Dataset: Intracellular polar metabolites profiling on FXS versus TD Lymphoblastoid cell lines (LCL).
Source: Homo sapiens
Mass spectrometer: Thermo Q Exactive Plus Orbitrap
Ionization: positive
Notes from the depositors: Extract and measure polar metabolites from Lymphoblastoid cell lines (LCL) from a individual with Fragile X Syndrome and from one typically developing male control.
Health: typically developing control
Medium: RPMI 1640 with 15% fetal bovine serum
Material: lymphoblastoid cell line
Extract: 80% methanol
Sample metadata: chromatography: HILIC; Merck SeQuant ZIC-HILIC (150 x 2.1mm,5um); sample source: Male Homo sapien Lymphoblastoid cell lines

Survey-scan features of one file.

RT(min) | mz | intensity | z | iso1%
9.03 | 118.087 | 5.5e5 | 1 | 7
9.03 | 138.055 | 5.4e5 | - | -
9.05 | 212.043 | 1.4e6 | 1 | 5
9.08 | 116.071 | 1.1e6 | 1 | 7
9.08 | 104.071 | 5.6e5 | - | -
9.10 | 204.087 | 1.7e6 | 1 | 9
9.10 | 608.089 | 1.5e6 | 1 | 21
9.10 | 114.066 | 5.0e5 | - | -
9.25 | 365.105 | 1.1e6 | 1 | 11
9.25 | 123.041 | 7.3e5 | - | -
9.27 | 104.107 | 4.6e6 | - | -
9.27 | 234.077 | 8.3e5 | 1 | 9
9.27 | 164.067 | 7.1e5 | 1 | 5
9.27 | 250.051 | 5.5e5 | 1 | 6
9.27 | 72.081 | 4.3e5 | - | -
9.32 | 142.026 | 7.0e5 | - | -
9.37 | 123.055 | 1.7e6 | - | -
9.42 | 146.980 | 6.2e5 | 1 | 5
9.44 | 204.087 | 3.9e5 | 1 | 11
9.47 | 144.982 | 1.4e6 | - | -
9.49 | 416.860 | 4.7e5 | 1 | 7
9.54 | 104.107 | 5.6e6 | - | -
9.63 | 104.107 | 1.7e7 | - | -
9.73 | 131.118 | 1.5e6 | 1 | 7
9.73 | 114.092 | 6.1e5 | - | -
9.75 | 508.003 | 9.6e6 | 1 | 11
9.75 | 310.113 | 9.3e5 | 1 | 12
9.78 | 529.970 | 1.0e6 | 1 | 25
9.78 | 570.999 | 9.9e5 | 1 | 27
9.78 | 123.041 | 7.0e5 | - | -
9.78 | 139.018 | 3.9e5 | - | -
9.80 | 104.107 | 4.9e7 | 1 | 0
9.80 | 105.111 | 2.7e6 | 1 | 2
9.83 | 136.062 | 4.3e6 | 1 | 6
9.83 | 96.045 | 4.1e5 | - | -
9.92 | 144.982 | 1.2e6 | - | -
9.92 | 87.092 | 4.4e5 | - | -
9.95 | 405.009 | 9.0e5 | 1 | 10
9.95 | 422.036 | 7.4e5 | 1 | 11
9.95 | 584.089 | 4.4e5 | 1 | 18
